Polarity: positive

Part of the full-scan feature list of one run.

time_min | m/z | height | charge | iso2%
15.03 | 112.014 | 1.6e2 | - | -
15.03 | 1255.502 | 1.3e2 | 1 | -
15.03 | 1245.014 | 1.2e2 | - | -
15.03 | 789.484 | 1.1e2 | - | -
15.03 | 742.264 | 8.3e1 | - | -
15.03 | 727.165 | 6.7e1 | - | -
15.03 | 629.487 | 5.4e1 | - | -
15.03 | 725.452 | 1.3e2 | - | -
15.03 | 709.264 | 1.2e2 | - | -
15.03 | 626.575 | 9.5e1 | - | -
15.03 | 682.258 | 8.6e1 | - | -
15.03 | 664.413 | 7.5e1 | 1 | -
15.03 | 735.255 | 7.3e1 | - | -
15.03 | 1247.833 | 6.9e1 | - | -
15.03 | 712.291 | 6.7e1 | - | -
15.03 | 756.507 | 6.6e1 | - | -
15.03 | 410.192 | 6.1e1 | - | -
15.03 | 627.798 | 5.8e1 | - | -
15.03 | 662.284 | 5.1e1 | - | -
15.03 | 270.281 | 4.8e1 | - | -
15.04 | 640.273 | 1.5e2 | - | -
15.04 | 879.548 | 1.2e2 | 1 | -
15.04 | 683.259 | 1.1e2 | 1 | -
15.04 | 720.263 | 8.7e1 | - | -
15.04 | 692.260 | 8.0e1 | - | -
15.04 | 1349.427 | 6.6e1 | - | -
15.04 | 706.276 | 6.0e1 | - | -
15.04 | 977.550 | 5.9e1 | - | -
15.05 | 673.272 | 1.8e2 | - | -
15.05 | 710.275 | 1.4e2 | 1 | -
15.05 | 541.383 | 1.3e2 | 1 | -
15.05 | 812.526 | 1.3e2 | - | -
15.05 | 531.369 | 1.1e2 | - | -
15.05 | 307.222 | 9.9e1 | - | -
15.05 | 700.266 | 9.8e1 | - | -
15.05 | 100.010 | 8.1e1 | - | -
15.05 | 1009.528 | 8.0e1 | - | -
15.05 | 905.486 | 7.1e1 | 1 | -
15.05 | 514.360 | 6.4e1 | - | -
15.05 | 101.506 | 5.9e1 | - | -
15.05 | 1573.828 | 5.4e1 | 1 | -
15.05 | 894.489 | 4.3e1 | - | -
15.06 | 1274.520 | 1.0e2 | - | -
15.06 | 820.485 | 1.0e2 | - | -
15.06 | 691.440 | 8.2e1 | - | -
15.06 | 755.497 | 7.1e1 | - | -
15.06 | 887.402 | 6.9e1 | - | -
15.06 | 469.275 | 6.8e1 | - | -
15.06 | 933.540 | 6.0e1 | - | -
15.06 | 1248.532 | 5.7e1 | - | -
15.06 | 726.460 | 5.6e1 | - | -
15.06 | 866.554 | 5.4e1 | - | -
15.06 | 487.332 | 5.3e1 | - | -
15.06 | 730.174 | 4.7e1 | - | -
15.06 | 1397.728 | 4.4e1 | - | -
15.07 | 663.406 | 1.5e2 | - | -
15.07 | 864.555 | 7.6e1 | - | -
15.08 | 699.262 | 1.8e2 | - | -
15.08 | 811.518 | 1.7e2 | - | -
15.08 | 762.481 | 1.4e2 | - | -
15.08 | 727.265 | 1.0e2 | - | -
15.08 | 519.364 | 8.8e1 | - | -
15.08 | 624.897 | 8.7e1 | - | -
15.08 | 681.263 | 7.8e1 | - | -
15.08 | 733.270 | 5.6e1 | - | -
15.09 | 627.281 | 1.5e2 | - | -
15.09 | 819.448 | 1.4e2 | - | -
15.09 | 1383.750 | 1.4e2 | 1 | 42
15.09 | 804.479 | 1.1e2 | - | -
15.09 | 790.442 | 1.0e2 | 2 | -
15.09 | 715.401 | 9.7e1 | - | -
15.09 | 864.545 | 8.9e1 | - | -
15.09 | 626.447 | 8.2e1 | - | -
15.09 | 602.423 | 7.7e1 | - | -
15.09 | 665.256 | 6.1e1 | - | -
15.09 | 799.930 | 5.3e1 | - | -
15.09 | 684.255 | 4.9e1 | - | -
15.10 | 886.467 | 7.9e1 | - | -
15.10 | 754.272 | 4.4e1 | - | -
15.11 | 799.943 | 4.9e1 | - | -
15.11 | 520.369 | 4.5e1 | - | -
15.11 | 850.549 | 4.4e1 | - | -
15.12 | 496.237 | 7.8e1 | - | -
15.12 | 628.283 | 5.7e1 | - | -
15.12 | 497.235 | 4.7e1 | - | -
15.12 | 716.532 | 4.7e1 | - | -
15.13 | 313.268 | 1.6e2 | - | -
15.13 | 970.596 | 1.5e2 | 1 | -
15.13 | 863.543 | 1.3e2 | - | -
15.13 | 273.252 | 1.1e2 | - | -
15.13 | 984.583 | 1.0e2 | 1 | -
15.13 | 586.427 | 9.9e1 | - | -
15.13 | 565.419 | 9.0e1 | - | -
15.13 | 871.396 | 8.0e1 | - | -
15.13 | 791.944 | 8.0e1 | - | -
15.13 | 777.481 | 7.8e1 | - | -
15.13 | 477.314 | 7.7e1 | - | -
15.13 | 566.416 | 6.0e1 | - | -
15.13 | 886.985 | 4.9e1 | 2 | -
15.13 | 614.464 | 4.7e1 | - | -
15.14 | 816.439 | 1.5e2 | - | -
15.14 | 755.489 | 1.5e2 | - | -
15.14 | 756.506 | 1.2e2 | - | -
15.14 | 557.377 | 9.6e1 | 1 | 38
15.14 | 812.419 | 8.4e1 | - | -
15.14 | 701.429 | 7.8e1 | - | -
15.14 | 737.480 | 6.6e1 | 1 | -
15.14 | 776.510 | 5.2e1 | - | -
15.14 | 858.421 | 4.9e1 | - | -
15.15 | 804.467 | 1.5e2 | - | -
15.15 | 792.462 | 1.4e2 | - | -
15.15 | 709.456 | 1.3e2 | 1 | -
15.15 | 770.488 | 1.3e2 | - | -
15.15 | 539.365 | 1.1e2 | - | -
15.15 | 869.415 | 9.9e1 | - | -
15.15 | 772.490 | 9.7e1 | - | -
15.15 | 713.370 | 9.2e1 | - | -
15.15 | 806.513 | 7.7e1 | - | -
15.15 | 821.435 | 7.6e1 | - | -
15.15 | 661.400 | 5.9e1 | - | -
15.15 | 792.937 | 5.9e1 | - | -
15.15 | 859.420 | 4.4e1 | - | -
15.15 | 691.440 | 1.6e2 | - | -
15.15 | 503.347 | 1.4e2 | - | -
15.15 | 793.446 | 1.3e2 | - | -
15.15 | 719.406 | 1.3e2 | - | -
15.15 | 402.193 | 1.3e2 | 2 | -
15.15 | 760.430 | 1.1e2 | - | -
15.15 | 821.462 | 9.2e1 | - | -
15.15 | 517.351 | 8.4e1 | - | -
15.15 | 679.365 | 7.6e1 | - | -
15.15 | 993.535 | 6.2e1 | - | -
15.15 | 499.340 | 6.2e1 | - | -
15.15 | 399.160 | 6.1e1 | - | -
15.15 | 708.277 | 6.1e1 | - | -
15.15 | 812.535 | 5.8e1 | - | -
15.15 | 631.392 | 5.2e1 | - | -
15.15 | 567.413 | 4.6e1 | - | -
15.16 | 673.425 | 1.4e2 | 1 | -
15.16 | 633.415 | 1.3e2 | - | -
15.16 | 625.430 | 9.5e1 | - | -
15.16 | 618.414 | 7.9e1 | - | -
15.16 | 697.368 | 7.2e1 | - | -
15.16 | 636.416 | 7.0e1 | - | -
15.16 | 865.423 | 6.5e1 | - | -
15.16 | 665.389 | 6.5e1 | - | -
15.16 | 716.520 | 4.8e1 | - | -
15.16 | 650.408 | 4.5e1 | - | -
15.16 | 391.279 | 4.5e1 | - | -
15.16 | 813.957 | 4.3e1 | - | -
15.17 | 705.277 | 9.5e1 | - | -
15.17 | 838.550 | 9.3e1 | 1 | -
15.17 | 868.567 | 7.6e1 | - | -
15.17 | 854.543 | 7.5e1 | 1 | -
15.17 | 571.458 | 7.2e1 | - | -
15.17 | 619.417 | 6.7e1 | - | -
15.17 | 867.438 | 4.9e1 | - | -
15.17 | 733.263 | 4.7e1 | - | -
15.17 | 381.232 | 4.6e1 | - | -
15.18 | 675.291 | 1.4e2 | - | -
15.18 | 705.406 | 6.9e1 | - | -
15.18 | 909.474 | 6.5e1 | - | -
15.19 | 673.274 | 1.7e2 | 1 | -
15.19 | 656.268 | 1.2e2 | - | -
15.19 | 852.572 | 1.2e2 | 1 | -
15.19 | 815.469 | 1.0e2 | - | -
15.19 | 530.384 | 8.8e1 | - | -
15.19 | 432.210 | 6.5e1 | - | -
15.19 | 533.370 | 5.9e1 | - | -
15.19 | 853.425 | 4.8e1 | - | -
15.19 | 645.266 | 4.6e1 | - | -
15.19 | 632.401 | 4.3e1 | - | -
15.20 | 790.498 | 1.6e2 | - | -
15.20 | 707.271 | 9.8e1 | - | -
15.20 | 717.267 | 8.7e1 | - | -
15.20 | 775.507 | 7.1e1 | - | -
15.20 | 101.008 | 5.7e1 | - | -
15.20 | 504.348 | 4.3e1 | - | -
15.20 | 969.583 | 1.8e2 | - | -
15.20 | 703.282 | 1.6e2 | - | -
15.20 | 686.277 | 1.5e2 | - | -
15.20 | 504.230 | 1.1e2 | 2 | -
15.20 | 735.271 | 9.4e1 | - | -
15.20 | 702.273 | 6.7e1 | - | -
15.20 | 947.487 | 6.7e1 | - | -
15.20 | 672.409 | 5.9e1 | - | -
15.20 | 516.366 | 5.4e1 | - | -
15.20 | 139.985 | 4.4e1 | - | -
15.21 | 675.284 | 1.5e2 | - | -
15.21 | 1209.494 | 1.4e2 | 1 | -
15.21 | 719.274 | 1.0e2 | - | -
15.21 | 951.558 | 7.9e1 | - | -
15.21 | 504.730 | 7.2e1 | 2 | -
15.22 | 702.464 | 1.7e2 | 1 | -
15.22 | 590.475 | 1.6e2 | - | -
15.22 | 701.272 | 1.0e2 | 1 | -
15.22 | 272.113 | 9.3e1 | - | -
15.22 | 295.116 | 9.0e1 | 2 | -
15.22 | 537.401 | 6.8e1 | - | -
15.22 | 545.375 | 6.3e1 | - | -
